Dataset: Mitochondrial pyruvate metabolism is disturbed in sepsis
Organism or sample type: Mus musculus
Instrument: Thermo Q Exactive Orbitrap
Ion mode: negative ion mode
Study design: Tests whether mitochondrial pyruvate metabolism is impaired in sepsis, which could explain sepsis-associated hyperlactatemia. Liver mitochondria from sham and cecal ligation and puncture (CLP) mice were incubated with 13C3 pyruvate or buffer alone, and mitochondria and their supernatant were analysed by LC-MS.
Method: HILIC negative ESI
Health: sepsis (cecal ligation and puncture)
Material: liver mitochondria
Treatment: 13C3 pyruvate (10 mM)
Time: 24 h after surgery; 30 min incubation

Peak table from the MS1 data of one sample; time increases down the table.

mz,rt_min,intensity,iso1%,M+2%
322.185,7.70,1.5e6,-,-
292.129,7.75,4.2e6,14,-
247.111,7.75,4.0e6,11,5
195.051,7.75,3.3e6,-,-
155.002,7.76,1.0e7,-,-
208.950,7.76,5.3e6,5,-
155.002,7.85,1.1e7,-,-
324.092,7.89,8.4e5,-,-
300.126,7.94,2.6e6,-,-
318.227,7.94,1.0e6,19,-
127.001,7.97,3.8e6,-,-
233.096,7.97,1.0e6,-,-
372.187,8.01,1.7e6,16,-
155.002,8.02,1.1e7,-,-
147.020,8.02,1.1e6,-,-
135.030,8.02,1.0e6,-,-
161.046,8.04,5.8e6,-,-
158.119,8.09,5.9e6,-,-
159.894,8.09,6.0e5,-,-
115.921,8.14,8.4e6,-,-
224.059,8.14,1.9e6,-,-
445.052,8.14,8.4e5,-,-
335.077,8.15,6.0e5,-,-
134.047,8.17,1.2e7,-,-
206.049,8.17,1.6e6,-,-
236.112,8.19,1.1e6,-,-
159.122,8.19,5.5e5,-,-
130.087,8.21,6.8e5,-,-
235.108,8.22,8.4e6,-,-
283.027,8.22,6.3e5,-,-
115.921,8.24,9.2e6,-,-
105.019,8.24,1.3e6,-,-
155.002,8.26,1.1e7,-,-
343.089,8.27,1.0e6,-,-
162.893,8.27,8.8e5,-,-
312.094,8.28,4.4e6,12,-
354.103,8.28,2.4e6,-,-
382.029,8.28,1.9e6,10,-
443.048,8.28,1.2e6,-,-
342.103,8.28,1.2e6,-,-
356.003,8.28,1.2e6,-,-
327.106,8.28,1.1e6,-,-
442.050,8.28,1.1e6,-,-
364.064,8.28,8.9e5,-,-
408.112,8.28,8.0e5,-,-
356.119,8.28,6.4e5,-,-
240.121,8.28,5.8e5,-,-
135.044,8.28,5.8e5,-,-
502.205,8.28,5.2e5,-,-
302.065,8.29,1.0e7,12,32
266.088,8.29,9.9e6,10,-
370.135,8.29,2.9e6,17,-
329.083,8.29,1.9e6,12,-
383.026,8.29,1.7e6,-,-
222.096,8.30,6.3e5,-,-
401.129,8.31,3.4e6,-,-
341.107,8.31,1.7e6,-,-
384.024,8.31,8.8e5,-,-
483.133,8.31,5.9e5,-,-
101.024,8.34,6.6e6,-,-
221.093,8.34,5.6e6,-,-
201.025,8.34,3.3e6,-,-
240.870,8.34,9.0e5,-,-
160.893,8.34,6.3e5,-,-
218.006,8.34,5.3e5,-,-
171.027,8.35,7.2e5,-,-
75.009,8.36,5.6e6,-,-
402.132,8.36,5.3e5,-,-
155.002,8.37,1.2e7,3,1
103.040,8.38,1.3e7,-,-
115.921,8.38,1.0e7,-,-
217.002,8.38,7.6e6,-,-
317.975,8.38,6.9e6,8,-
87.009,8.38,6.3e6,-,-
223.019,8.38,2.5e6,-,-
99.009,8.38,2.0e6,-,-
236.976,8.38,1.7e6,-,-
251.103,8.38,1.6e6,-,-
221.955,8.38,6.4e5,-,-
96.970,8.39,9.6e6,-,-
399.978,8.39,1.1e6,-,-
398.981,8.39,1.0e6,-,-
238.869,8.39,6.0e5,-,-
305.022,8.40,6.5e5,-,-
237.871,8.40,5.6e5,-,-
234.872,8.40,5.2e5,-,-
316.977,8.41,4.5e6,-,-
318.973,8.41,1.7e6,-,-
172.958,8.41,1.2e6,-,-
299.005,8.41,1.2e6,-,-
237.974,8.41,1.1e6,-,-
292.129,8.41,1.0e6,21,-
141.015,8.41,8.8e5,-,-
155.002,8.42,1.2e7,-,-
185.043,8.42,3.0e6,8,-
142.020,8.42,1.7e6,-,-
293.931,8.42,8.5e5,-,-
143.991,8.42,8.2e5,-,-
217.002,8.43,7.3e6,-,-
94.981,8.43,2.6e6,-,-
169.012,8.43,1.5e6,-,-
172.134,8.43,8.0e5,-,-
156.001,8.43,6.5e5,-,-
236.979,8.43,5.1e5,-,-
219.978,8.44,9.3e5,-,-
226.996,8.45,1.1e6,-,-
96.970,8.46,1.4e7,-,-
142.999,8.46,5.6e5,-,-
116.972,8.47,8.9e5,-,-
175.025,8.49,6.9e5,-,-
245.042,8.50,8.6e6,7,-
175.962,8.50,6.6e5,-,-
155.002,8.51,1.2e7,-,-
211.929,8.52,3.1e6,-,-
103.040,8.53,1.5e7,-,-
213.926,8.53,8.7e5,-,-
270.942,8.53,7.6e5,-,-
117.929,8.54,4.2e6,7,-
114.934,8.54,1.8e6,-,-
153.056,8.54,1.4e6,-,-
237.971,8.54,7.0e5,-,-
262.970,8.54,5.4e5,-,-
85.030,8.55,1.3e6,-,-
89.926,8.55,5.6e5,-,-
174.113,8.58,1.5e6,-,-
237.950,8.58,7.3e5,-,-
238.968,8.59,2.1e6,-,-
240.968,8.59,6.2e5,-,-
158.939,8.59,5.3e5,-,-
190.949,8.60,9.0e5,-,-
191.947,8.60,8.3e5,-,-
231.098,8.63,4.7e6,10,-
157.012,8.63,9.2e5,-,-
182.076,8.64,6.6e6,-,-
308.097,8.64,1.7e6,-,-
265.118,8.64,1.5e6,17,-
164.066,8.64,1.4e6,-,-
218.980,8.64,1.1e6,-,-
147.030,8.64,7.5e5,-,-
204.058,8.64,5.6e5,-,-
118.927,8.66,1.1e6,-,-
279.565,8.66,9.3e5,-,-
560.141,8.67,1.6e6,21,-
582.123,8.67,6.0e5,-,-
78.959,8.68,1.3e7,-,-
355.930,8.68,9.2e5,-,-
295.910,8.69,2.5e6,-,-
396.113,8.69,2.5e6,14,-
161.914,8.69,1.1e6,-,-
296.907,8.69,6.3e5,-,-
260.975,8.70,1.3e6,-,-
222.998,8.70,1.2e6,-,-
306.082,8.71,4.8e6,12,-
404.059,8.72,2.2e6,16,-
342.058,8.72,8.5e5,-,-
220.082,8.72,7.4e5,-,-
186.885,8.73,2.7e6,-,-
376.134,8.73,2.6e6,14,-
181.947,8.73,6.0e5,-,-
421.064,8.73,5.3e5,-,-
212.910,8.74,8.0e6,3,40
314.904,8.74,2.0e6,-,-
206.967,8.74,9.7e5,-,-
201.017,8.74,8.7e5,-,-
159.965,8.74,5.8e5,-,-
251.863,8.74,5.2e5,-,-
176.936,8.75,8.9e6,-,-
174.947,8.75,4.4e6,-,-
311.884,8.75,3.1e6,-,-
280.167,8.75,2.2e6,13,-
185.887,8.75,1.6e6,-,-
198.918,8.75,1.5e6,-,-
310.886,8.75,1.5e6,-,-
412.881,8.75,9.8e5,-,-
349.839,8.75,7.9e5,-,-
168.921,8.75,7.4e5,-,-
187.882,8.75,5.7e5,-,-
178.973,8.76,1.1e7,-,-
213.908,8.76,1.1e7,3,-
216.928,8.76,7.9e6,-,-
196.895,8.76,2.3e6,-,-
292.922,8.76,2.1e6,-,-
294.912,8.76,1.4e6,-,-
439.085,8.76,1.4e6,16,-
273.928,8.76,1.2e6,-,-
250.865,8.76,7.8e5,-,-
333.865,8.76,7.8e5,-,-
312.881,8.76,5.5e5,-,-
298.176,8.76,5.5e5,-,-
298.930,8.76,5.3e5,-,-
207.051,8.77,5.9e6,6,-
191.020,8.77,2.0e6,-,-
254.958,8.77,1.2e6,-,-
209.066,8.77,9.2e5,-,-
172.985,8.77,6.8e5,-,-
156.991,8.78,9.1e5,-,-
184.985,8.79,5.4e5,-,-
164.957,8.80,5.8e5,-,-
88.004,8.80,5.4e5,-,-
141.017,8.81,1.6e7,-,-
175.063,8.81,2.5e6,-,-
173.057,8.81,1.4e6,-,-
122.907,8.81,9.2e5,-,-
152.996,8.82,6.0e6,3,-
124.991,8.83,5.8e6,-,-
146.046,8.83,3.1e6,7,-
318.227,8.84,3.8e6,17,-
148.053,8.84,1.1e6,-,-
304.211,8.84,9.0e5,-,-
298.141,8.85,1.1e6,-,-
191.861,8.85,5.2e5,-,-
134.895,8.86,4.7e6,-,-
132.946,8.86,3.1e6,-,-
136.892,8.86,1.6e6,-,-
134.943,8.86,9.8e5,-,-
72.943,8.86,9.8e5,-,-
70.946,8.86,9.4e5,-,-
232.087,8.86,8.6e5,-,-
210.090,8.86,8.4e5,-,-
127.874,8.86,7.4e5,-,-
212.926,8.86,6.6e5,-,-
272.154,8.86,6.4e5,-,-
135.895,8.86,6.3e5,-,-
215.032,8.86,6.3e5,-,-
163.840,8.86,6.2e5,-,-
234.084,8.86,6.1e5,-,-
153.869,8.86,5.5e5,-,-
272.136,8.86,5.3e5,-,-
211.929,8.87,3.8e6,-,-
210.931,8.87,2.7e6,-,-
187.884,8.87,1.4e6,-,-
213.926,8.87,1.2e6,-,-
130.957,8.87,9.0e5,-,-
294.183,8.87,8.3e5,-,-
270.139,8.87,7.7e5,-,-
332.138,8.87,7.2e5,-,-
165.837,8.87,6.1e5,-,-
242.077,8.87,5.5e5,-,-
189.864,8.88,1.6e6,-,-
116.972,8.88,1.2e6,-,-
188.866,8.88,8.8e5,-,-
189.882,8.88,8.7e5,-,-
212.928,8.88,5.2e5,-,-
229.082,8.89,2.2e6,10,-
72.993,8.89,1.8e6,-,-
154.928,8.89,1.6e6,-,-
194.095,8.89,1.3e6,-,-
321.230,8.89,8.7e5,-,-
293.931,8.89,5.6e5,-,-
377.084,8.90,1.5e6,11,30
156.925,8.90,5.4e5,-,-
326.063,8.91,1.1e6,-,-
310.105,8.91,5.3e5,-,-
130.015,8.92,2.6e6,-,-
149.993,8.92,1.1e6,-,-
338.107,8.92,8.5e5,-,-
184.928,8.92,7.7e5,-,-
245.930,8.95,6.4e5,-,-
187.072,8.96,3.7e6,-,-
207.975,8.96,3.6e6,-,-
240.995,8.96,1.0e6,-,-
91.031,8.97,3.7e6,-,-
209.970,8.97,1.3e6,-,-
241.993,8.97,6.7e5,-,-
211.993,8.98,4.6e6,-,-
190.011,8.98,4.0e6,-,-
208.973,8.98,3.0e6,-,-
384.268,8.99,6.9e5,-,-
94.039,9.00,1.1e6,-,-
207.058,9.01,7.2e6,-,-
188.022,9.01,2.0e6,-,-
204.048,9.01,1.8e6,-,-
185.076,9.01,6.6e5,-,-
250.023,9.01,5.8e5,-,-
208.983,9.01,5.7e5,-,-
126.020,9.01,5.6e5,-,-
174.037,9.02,9.7e6,2,-
243.098,9.02,1.9e6,-,-
177.012,9.02,1.3e6,-,-
171.027,9.02,1.3e6,-,-
434.150,9.02,8.6e5,-,-
144.045,9.02,7.6e5,-,-
237.924,9.02,6.3e5,-,-
138.077,9.02,5.7e5,-,-
115.921,9.03,1.3e7,-,-
290.087,9.03,7.5e6,11,-
203.082,9.03,5.1e6,-,-
138.074,9.03,1.9e6,-,-
202.032,9.03,1.8e6,-,-
144.030,9.03,8.6e5,-,-
256.040,9.03,6.3e5,-,-
172.058,9.04,5.1e5,-,-
204.085,9.06,5.4e5,-,-
128.035,9.07,1.6e7,5,-
218.063,9.07,1.4e6,-,-
190.032,9.07,7.0e5,-,-
92.036,9.09,7.6e5,-,-
87.009,9.13,1.4e7,-,-
245.113,9.13,9.9e6,10,-
227.140,9.14,8.8e6,12,-
236.971,9.14,7.7e6,-,-
155.002,9.15,1.0e7,-,-
105.047,9.15,5.4e5,-,-
322.113,9.16,5.4e5,-,-
265.111,9.18,1.2e6,-,-
105.047,9.18,1.2e6,-,-
345.274,9.20,5.4e5,-,-
229.011,9.21,8.3e6,-,-
264.108,9.22,1.2e7,-,-
401.129,9.22,3.2e6,-,-
302.232,9.22,1.4e6,17,-
286.090,9.22,1.4e6,-,-
346.294,9.22,5.8e5,-,-
234.872,9.22,5.3e5,-,-
105.047,9.24,2.9e6,-,-
341.107,9.25,1.6e6,-,-
259.021,9.26,2.0e6,-,-
249.054,9.27,2.2e6,10,-
223.019,9.28,1.7e6,-,-
157.012,9.28,8.5e5,-,-
206.967,9.29,6.3e5,-,-
155.002,9.30,1.1e7,-,-
188.093,9.30,1.4e6,-,-
145.062,9.30,1.1e6,-,-
160.893,9.30,1.0e6,-,-
136.991,9.30,7.3e5,-,-
204.904,9.30,7.1e5,-,-
130.944,9.31,7.5e6,-,-
113.024,9.31,2.7e6,-,-
186.077,9.31,7.0e5,-,-
274.129,9.31,6.3e5,-,-
402.132,9.31,5.3e5,-,-
238.869,9.32,6.3e5,-,-
117.056,9.33,5.4e6,-,-
289.032,9.33,1.8e6,-,-
307.078,9.34,2.9e6,-,-
159.894,9.34,9.5e5,-,-
137.024,9.35,8.9e5,-,-
300.038,9.36,2.5e6,-,-
143.991,9.36,1.1e6,-,-
172.958,9.37,1.1e6,-,-
139.038,9.37,6.4e5,-,-
231.098,9.38,8.8e5,-,-
237.871,9.40,6.0e5,-,-
158.046,9.41,6.3e5,-,-
122.025,9.42,5.6e6,-,-
185.043,9.42,4.6e6,9,-
169.017,9.42,2.7e6,-,-
265.118,9.42,2.0e6,-,-
156.895,9.42,9.3e5,-,-
164.895,9.42,6.0e5,-,-
161.894,9.42,5.8e5,-,-
219.978,9.42,5.5e5,-,-
105.047,9.43,1.6e7,-,-
307.078,9.43,6.5e6,-,-
121.029,9.43,3.6e6,-,-
218.139,9.43,2.8e6,-,-
110.025,9.43,5.4e5,-,-
119.035,9.44,7.7e6,-,-
115.040,9.44,4.0e6,6,-
169.051,9.44,6.1e5,-,-
98.025,9.44,6.0e5,-,-
171.006,9.46,8.7e6,-,-
189.056,9.47,4.1e6,-,-
187.050,9.47,2.9e6,-,-
162.893,9.47,1.6e6,-,-
217.051,9.47,8.2e5,-,-
158.893,9.47,6.0e5,-,-
215.044,9.47,5.8e5,-,-
213.038,9.48,9.9e5,-,-
306.065,9.50,5.8e5,-,-
155.002,9.51,9.8e6,-,-
171.006,9.51,8.8e6,-,-
104.043,9.51,2.0e6,-,-
99.009,9.51,1.8e6,-,-
233.082,9.52,9.4e5,-,-
138.067,9.54,9.1e6,-,-
86.061,9.55,6.5e5,-,-
234.134,9.56,1.3e6,-,-
168.067,9.56,7.9e5,-,-
307.072,9.56,7.8e5,-,-
362.992,9.57,8.1e5,-,-
635.142,9.58,5.5e5,-,-
234.975,9.59,1.2e7,-,-
99.926,9.59,2.1e6,-,-
272.088,9.59,1.3e6,-,-
613.160,9.59,1.0e6,-,-
100.004,9.59,7.2e5,-,-
328.057,9.60,1.1e7,11,4
360.121,9.60,1.0e6,-,-
404.052,9.60,1.0e6,-,-
361.994,9.60,5.6e5,-,-
505.270,9.61,1.5e6,-,-
304.059,9.61,5.7e5,-,-
541.306,9.61,5.5e5,-,-
138.067,9.62,1.5e7,-,-
110.985,9.62,1.3e7,-,-
189.040,9.63,5.4e5,-,-
306.066,9.64,7.9e5,-,-
171.986,9.64,6.0e5,-,-
